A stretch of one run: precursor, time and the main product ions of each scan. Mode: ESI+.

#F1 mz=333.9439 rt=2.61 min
[197.967,100] | [198.970,3] | [199.965,10] | [276.885,79] | [278.883,17]

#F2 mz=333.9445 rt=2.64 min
[197.967,100] | [198.970,3] | [199.965,11] | [276.885,79] | [278.883,18]

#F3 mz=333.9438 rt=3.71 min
[161.083,3] | [197.967,100] | [198.970,3] | [199.965,11] | [262.869,11] | [264.868,20] | [276.885,83] | [277.887,3] | [278.883,16] | [305.893,3] | [317.912,4] | [318.919,36] | [319.912,8] | [320.917,59] | [322.915,4] | [333.943,46]

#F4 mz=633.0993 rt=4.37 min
[178.062,5] | [210.975,7] | [212.972,5] | [214.970,14] | [216.968,14] | [238.970,3] | [240.967,4] | [256.981,36] | [257.984,5] | [258.979,32] | [259.982,3] | [316.054,100] | [317.058,15] | [318.052,95] | [319.056,11] | [631.102,6] | [633.099,13]

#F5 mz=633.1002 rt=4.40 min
[178.062,4] | [210.974,6] | [212.973,5] | [214.970,18] | [216.968,14] | [238.970,4] | [240.968,4] | [256.980,36] | [257.984,3] | [258.978,35] | [316.054,100] | [317.058,13] | [318.052,99] | [319.055,12] | [631.102,5] | [633.100,12]

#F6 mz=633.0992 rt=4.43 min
[178.062,4] | [210.975,6] | [212.973,7] | [214.970,15] | [216.968,13] | [238.969,4] | [256.981,37] | [258.979,35] | [259.982,3] | [316.054,100] | [317.057,13] | [318.052,98] | [319.056,14] | [631.101,7] | [633.099,13]

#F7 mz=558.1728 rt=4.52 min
[178.062,5] | [210.975,8] | [212.973,6] | [214.969,22] | [216.968,17] | [256.980,32] | [258.979,27] | [316.054,100] | [317.057,15] | [318.052,96] | [319.055,10]

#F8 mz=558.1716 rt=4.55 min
[210.975,6] | [212.974,6] | [214.969,20] | [216.967,18] | [238.970,5] | [256.980,28] | [258.978,24] | [316.053,100] | [317.057,14] | [318.052,96] | [319.055,11]

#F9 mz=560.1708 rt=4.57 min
[210.975,7] | [212.973,7] | [214.970,16] | [216.967,17] | [240.968,4] | [256.980,29] | [258.979,26] | [316.054,98] | [317.058,16] | [318.052,100] | [319.056,13] | [481.963,3]

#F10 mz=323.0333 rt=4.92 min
[95.060,7] | [116.071,4] | [123.079,5] | [126.102,4] | [142.949,9] | [144.947,18] | [149.081,3] | [163.098,3] | [170.943,8] | [172.942,11] | [187.965,4] | [198.939,8] | [199.951,4] | [200.936,16] | [215.960,4] | [227.947,4] | [240.973,14] | [242.971,24] | [245.151,5] | [251.860,4] | [292.880,9] | [293.883,4] | [294.879,100] | [295.882,9] | [296.876,47] | [297.880,4]

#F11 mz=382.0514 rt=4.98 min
[98.071,4] | [110.071,100] | [111.074,6] | [382.051,41]

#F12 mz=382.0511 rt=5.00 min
[98.071,3] | [110.071,100] | [111.074,4] | [382.051,46]

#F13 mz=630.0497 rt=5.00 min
[95.061,3] | [126.103,5] | [140.118,100] | [141.121,7] | [628.052,9] | [630.049,22]

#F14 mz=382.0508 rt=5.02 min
[98.071,4] | [110.071,100] | [111.074,5] | [382.051,42]

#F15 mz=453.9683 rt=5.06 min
[102.055,13] | [114.091,3] | [117.078,3] | [451.970,40] | [453.968,100]

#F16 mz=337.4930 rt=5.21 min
[114.065,6] | [126.066,7] | [130.061,52] | [131.068,10] | [156.068,15] | [158.084,6] | [184.063,10] | [197.967,100] | [198.971,10] | [199.965,89] | [234.986,6] | [236.986,6] | [276.886,44] | [277.890,6] | [278.884,87] | [279.887,9] | [280.882,44] | [280.991,20] | [282.991,23] | [292.880,11] | [293.040,8] | [294.878,16] | [295.038,8] | [296.876,7] | [334.952,15] | [335.959,81]

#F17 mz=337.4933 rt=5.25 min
[126.066,8] | [130.061,46] | [131.068,6] | [156.068,11] | [158.084,8] | [184.063,7] | [197.968,100] | [198.970,9] | [199.966,89] | [200.969,5] | [209.975,5] | [234.987,5] | [276.886,44] | [277.890,6] | [278.884,98] | [279.888,9] | [280.882,36] | [280.993,16] | [282.990,14] | [292.882,5] | [293.040,8] | [294.878,12] | [295.039,7] | [296.877,6] | [334.952,14] | [335.959,67]

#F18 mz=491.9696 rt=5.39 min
[98.072,6] | [109.064,5] | [110.071,100] | [111.074,6] | [127.098,4] | [153.077,10] | [489.973,17] | [491.971,37]

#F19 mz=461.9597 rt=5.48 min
[98.072,3] | [110.072,100] | [111.075,5] | [459.963,18] | [461.960,44]

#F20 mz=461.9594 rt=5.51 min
[98.072,3] | [110.072,100] | [111.075,5] | [459.963,19] | [461.961,45]

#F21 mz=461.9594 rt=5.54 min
[98.072,3] | [110.071,100] | [111.074,5] | [459.962,19] | [461.960,46]

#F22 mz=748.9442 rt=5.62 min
[290.901,5] | [292.899,13] | [294.897,5] | [349.975,41] | [350.978,5] | [351.973,100] | [352.976,13] | [353.971,37] | [354.974,5]

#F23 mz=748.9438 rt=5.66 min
[290.901,6] | [292.899,12] | [294.897,5] | [349.974,39] | [350.977,6] | [351.972,100] | [352.976,11] | [353.970,38] | [354.973,4]

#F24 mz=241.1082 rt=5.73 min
[130.065,13] | [155.060,17] | [156.065,2] | [157.075,32] | [158.079,3] | [167.059,3] | [169.075,2] | [182.071,2] | [184.087,2] | [185.070,4] | [196.087,3] | [241.108,100]

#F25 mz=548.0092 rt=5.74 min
[68.050,5] | [96.044,10] | [110.071,4] | [111.055,4] | [126.066,4] | [136.086,12] | [138.066,100] | [139.069,6] | [155.092,9] | [181.071,49] | [182.075,4] | [208.082,18] | [276.885,6] | [292.880,7] | [294.878,3] | [517.966,59] | [518.969,10] | [519.964,20] | [520.968,4]

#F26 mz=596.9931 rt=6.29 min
[122.071,6] | [148.050,4] | [148.087,5] | [150.066,4] | [152.081,3] | [167.069,3] | [182.093,23] | [202.085,16] | [203.092,11] | [214.085,9] | [215.093,100] | [216.095,14] | [232.119,7] | [258.049,6] | [258.099,23] | [259.103,5] | [260.047,5] | [285.109,3] | [294.879,3] | [301.105,3] | [561.995,4] | [563.992,8] | [565.990,6] | [594.994,21] | [596.992,39]

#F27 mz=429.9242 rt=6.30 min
[102.055,21] | [117.078,4] | [427.925,41] | [429.923,100]

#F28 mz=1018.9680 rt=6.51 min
[84.081,14] | [147.112,5] | [316.880,16] | [318.878,32] | [319.882,3] | [320.876,13] | [399.954,8] | [401.951,18] | [403.950,8] | [462.985,50] | [463.988,9] | [464.983,100] | [465.987,17] | [466.982,44] | [467.985,7]

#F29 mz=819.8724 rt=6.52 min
[84.081,6] | [102.054,9] | [117.078,8] | [130.086,4] | [144.102,25] | [294.878,5] | [318.879,4] | [436.985,4] | [453.002,7] | [454.999,15] | [456.997,8] | [478.981,32] | [479.983,6] | [480.980,72] | [481.983,13] | [482.977,31] | [483.980,4] | [505.992,8] | [507.989,18] | [509.988,8] | [521.988,5] | [523.985,10] | [525.985,4] | [538.001,7] | [801.864,4] | [815.874,4] | [817.873,65] | [819.872,100]

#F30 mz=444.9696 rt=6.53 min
[98.071,3] | [110.071,100] | [111.074,5] | [237.962,6] | [239.960,6] | [442.972,13] | [444.969,32]

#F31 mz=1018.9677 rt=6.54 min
[84.081,16] | [147.113,5] | [316.880,16] | [318.879,33] | [319.882,3] | [320.876,14] | [399.954,9] | [401.952,19] | [403.950,7] | [462.986,47] | [463.990,9] | [464.984,100] | [465.988,18] | [466.983,45] | [467.986,7] | [490.938,3] | [492.937,4]

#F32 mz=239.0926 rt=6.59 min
[155.060,65] | [156.063,10] | [183.055,100] | [184.059,10] | [239.092,61]

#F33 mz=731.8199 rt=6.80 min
[102.055,24] | [197.967,14] | [199.965,13] | [248.979,4] | [250.976,4] | [262.870,3] | [264.868,6] | [276.886,40] | [277.888,5] | [278.884,100] | [279.887,8] | [280.881,39] | [308.987,10] | [310.984,9] | [344.923,4] | [346.921,10] | [348.920,4] | [683.816,5] | [685.815,6] | [687.814,3] | [729.822,54] | [731.819,88]

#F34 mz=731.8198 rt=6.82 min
[74.024,3] | [74.060,3] | [84.044,4] | [102.055,28] | [197.967,15] | [199.965,15] | [248.979,4] | [250.976,4] | [264.868,6] | [276.886,40] | [277.889,4] | [278.883,100] | [279.887,9] | [280.881,37] | [281.884,4] | [308.987,9] | [310.985,10] | [344.923,5] | [346.922,10] | [348.920,4] | [630.772,3] | [683.816,4] | [685.814,6] | [687.816,4] | [729.821,54] | [731.819,81]

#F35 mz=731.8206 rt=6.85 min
[74.025,4] | [102.055,21] | [197.967,18] | [199.965,14] | [248.978,5] | [250.976,3] | [264.868,7] | [276.886,43] | [277.890,5] | [278.884,100] | [279.887,8] | [280.881,39] | [292.881,4] | [294.878,6] | [308.987,10] | [310.985,8] | [344.923,5] | [346.922,10] | [348.920,4] | [422.937,3] | [630.771,4] | [683.816,4] | [685.815,5] | [687.814,4] | [729.821,56] | [731.819,89]

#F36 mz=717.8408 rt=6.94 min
[218.105,3] | [224.990,3] | [226.989,4] | [240.974,5] | [242.971,5] | [276.886,12] | [278.884,30] | [279.887,3] | [280.882,11] | [292.881,21] | [293.886,3] | [294.879,50] | [295.882,4] | [296.877,20] | [318.916,3] | [350.971,3] | [352.969,8] | [376.950,16] | [378.948,42] | [379.951,5] | [380.947,14] | [403.961,5] | [405.959,14] | [407.958,5] | [699.831,4] | [714.849,3] | [715.844,62] | [717.842,100]

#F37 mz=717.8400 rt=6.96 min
[218.104,3] | [224.990,4] | [226.989,3] | [240.972,5] | [242.971,4] | [276.885,12] | [278.883,29] | [280.882,11] | [292.881,19] | [294.878,43] | [295.882,4] | [296.877,18] | [318.915,2] | [350.970,3] | [352.968,7] | [354.967,3] | [376.949,15] | [377.952,3] | [378.947,39] | [379.950,4] | [380.945,13] | [403.960,5] | [405.958,13] | [407.955,4] | [697.831,3] | [699.830,3] | [715.841,60] | [717.840,100]

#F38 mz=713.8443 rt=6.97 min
[197.967,6] | [218.104,6] | [224.990,11] | [225.950,7] | [237.998,6] | [240.973,14] | [242.971,7] | [267.960,8] | [276.885,59] | [278.883,60] | [280.881,9] | [292.880,99] | [293.884,7] | [294.878,100] | [296.876,13] | [316.916,7] | [318.914,6] | [350.970,16] | [352.968,16] | [376.949,75] | [377.952,9] | [378.947,76] | [379.951,7] | [380.945,11] | [403.960,28] | [405.958,23] | [697.831,11] | [713.843,86]

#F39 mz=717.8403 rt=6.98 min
[218.104,3] | [224.990,3] | [226.988,3] | [240.972,4] | [242.971,4] | [276.885,11] | [278.883,27] | [280.881,10] | [292.880,19] | [294.878,44] | [295.882,4] | [296.876,17] | [318.914,3] | [350.970,3] | [352.967,7] | [354.966,3] | [376.949,15] | [378.947,36] | [379.950,5] | [380.945,14] | [403.959,5] | [405.958,12] | [407.955,4] | [697.832,2] | [699.828,4] | [701.827,2] | [715.841,60] | [717.839,100]

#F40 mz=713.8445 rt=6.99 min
[197.967,6] | [218.105,7] | [224.990,11] | [237.999,6] | [240.972,14] | [242.971,7] | [267.960,8] | [276.885,58] | [278.883,58] | [280.880,8] | [292.880,100] | [293.884,9] | [294.878,97] | [295.882,6] | [296.876,12] | [318.916,6] | [350.969,15] | [352.968,13] | [376.949,79] | [377.952,8] | [378.947,77] | [379.950,7] | [380.945,10] | [403.960,25] | [405.957,25] | [697.830,12] | [699.829,6] | [713.843,88]

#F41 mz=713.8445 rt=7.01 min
[197.967,6] | [218.105,7] | [224.990,12] | [237.998,7] | [240.973,15] | [242.972,6] | [267.960,7] | [276.885,60] | [278.883,52] | [280.881,8] | [292.880,100] | [293.883,7] | [294.878,94] | [295.882,6] | [296.876,13] | [316.917,5] | [350.970,15] | [352.967,13] | [376.949,76] | [377.953,8] | [378.947,75] | [379.950,7] | [380.946,10] | [403.960,25] | [405.958,24] | [697.831,12] | [699.830,5] | [713.844,89]

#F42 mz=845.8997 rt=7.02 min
[98.060,25] | [115.086,11] | [250.993,5] | [252.992,4] | [264.869,4] | [276.885,6] | [278.883,14] | [280.881,5] | [292.880,14] | [294.878,28] | [295.882,3] | [296.875,11] | [317.859,4] | [319.872,4] | [332.857,6] | [346.937,3] | [348.937,7] | [350.934,4] | [449.945,4] | [481.027,7] | [505.009,14] | [507.006,30] | [508.009,6] | [509.005,9] | [841.903,6] | [842.906,3] | [843.900,67] | [845.898,100]

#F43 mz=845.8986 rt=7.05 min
[98.060,29] | [115.087,13] | [250.994,3] | [252.992,5] | [264.869,4] | [276.887,6] | [278.883,14] | [280.881,6] | [292.881,12] | [294.879,30] | [296.877,11] | [304.898,3] | [317.859,4] | [319.874,4] | [332.858,5] | [348.937,9] | [449.947,5] | [464.000,4] | [481.026,6] | [489.981,4] | [505.008,13] | [507.007,33] | [508.011,7] | [509.005,12] | [841.905,6] | [843.901,64] | [845.899,100]

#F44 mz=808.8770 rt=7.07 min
[102.055,9] | [117.078,6] | [144.102,3] | [410.969,3] | [439.004,9] | [441.003,15] | [442.006,3] | [464.985,30] | [465.988,12] | [466.983,52] | [467.986,11] | [491.996,7] | [492.999,3] | [493.994,12] | [507.992,4] | [509.988,7] | [524.004,3] | [787.868,4] | [804.881,15] | [805.877,100] | [806.879,39] | [808.878,10]

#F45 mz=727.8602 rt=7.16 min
[72.081,81] | [122.070,7] | [224.991,7] | [240.972,15] | [276.886,39] | [278.883,35] | [280.881,8] | [292.880,65] | [294.878,82] | [296.877,15] | [362.970,7] | [364.986,36] | [366.983,43] | [390.964,60] | [391.969,7] | [392.962,56] | [393.965,9] | [394.962,6] | [419.973,7] | [433.970,8] | [727.859,100]

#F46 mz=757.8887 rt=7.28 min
[127.050,8] | [236.991,6] | [276.885,34] | [278.883,49] | [280.882,10] | [292.881,10] | [294.879,11] | [334.952,6] | [335.959,62] | [336.955,10] | [337.957,93] | [338.959,10] | [339.955,22] | [374.934,11] | [376.932,10] | [387.918,8] | [389.915,9] | [395.015,7] | [418.996,8] | [420.939,24] | [420.994,10] | [422.937,32] | [424.936,7] | [448.005,5] | [462.002,14] | [464.000,24] | [755.891,24] | [757.889,100]

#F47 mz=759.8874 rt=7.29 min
[127.050,9] | [236.991,6] | [238.989,5] | [276.885,24] | [278.883,49] | [280.881,18] | [292.880,9] | [294.878,15] | [319.874,6] | [335.959,41] | [336.952,11] | [337.957,98] | [338.958,12] | [339.955,35] | [374.934,8] | [376.932,15] | [389.915,10] | [395.015,7] | [420.939,16] | [420.994,12] | [422.937,33] | [424.935,12] | [448.005,6] | [462.002,9] | [464.000,24] | [465.998,9] | [757.889,68] | [759.887,100]

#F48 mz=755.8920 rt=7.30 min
[127.050,10] | [236.990,11] | [276.885,55] | [278.883,53] | [280.881,7] | [292.881,10] | [294.878,11] | [317.875,5] | [334.950,12] | [335.959,100] | [336.956,13] | [337.957,93] | [338.959,8] | [339.955,17] | [374.933,11] | [376.931,7] | [387.918,11] | [389.915,9] | [393.014,6] | [395.015,7] | [418.996,11] | [420.939,30] | [420.994,10] | [422.937,30] | [446.007,5] | [462.002,24] | [464.000,23] | [755.891,52]

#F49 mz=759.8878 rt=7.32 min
[127.050,9] | [236.991,6] | [238.989,6] | [276.886,24] | [278.884,50] | [280.882,19] | [292.881,10] | [294.879,17] | [332.858,6] | [335.960,40] | [336.954,12] | [337.958,96] | [338.958,11] | [339.956,35] | [374.934,12] | [376.932,18] | [389.917,11] | [395.015,7] | [420.940,18] | [420.995,12] | [422.938,39] | [424.936,13] | [448.007,6] | [462.004,11] | [464.001,25] | [465.999,9] | [757.890,66] | [759.888,100]

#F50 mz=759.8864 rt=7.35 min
[127.050,7] | [236.991,5] | [238.990,5] | [276.886,21] | [278.884,44] | [280.882,16] | [292.881,6] | [294.879,11] | [335.960,36] | [336.953,9] | [337.958,78] | [338.959,10] | [339.956,30] | [374.935,5] | [376.933,7] | [387.919,6] | [389.917,10] | [395.016,5] | [420.940,16] | [420.994,8] | [422.938,30] | [423.940,5] | [424.936,11] | [462.003,8] | [464.001,20] | [465.999,8] | [757.890,65] | [759.888,100]

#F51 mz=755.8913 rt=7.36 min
[127.050,9] | [236.991,10] | [276.886,54] | [278.884,51] | [280.882,8] | [292.881,11] | [294.879,10] | [330.860,6] | [334.953,11] | [335.960,97] | [336.955,11] | [337.957,100] | [338.960,10] | [339.956,13] | [374.936,6] | [387.919,11] | [389.917,9] | [393.015,7] | [395.016,6] | [418.997,12] | [420.940,33] | [420.995,10] | [422.938,29] | [446.009,6] | [448.006,6] | [462.003,23] | [464.001,22] | [755.892,46]

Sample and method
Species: Verongula (sponge)
Study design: Marine sponges of many genera from several tropical locations were profiled by LC-MS/MS to study bromotyrosine alkaloids and their link to the microbiome. The design is observational, comparing sponge genera, with technical replicate injections per specimen.
Preparation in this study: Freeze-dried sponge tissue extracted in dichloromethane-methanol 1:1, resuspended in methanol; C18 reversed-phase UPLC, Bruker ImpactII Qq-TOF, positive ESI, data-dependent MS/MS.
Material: frozen sponge tissue
Extract: dichloromethane-methanol (1:1)
Method: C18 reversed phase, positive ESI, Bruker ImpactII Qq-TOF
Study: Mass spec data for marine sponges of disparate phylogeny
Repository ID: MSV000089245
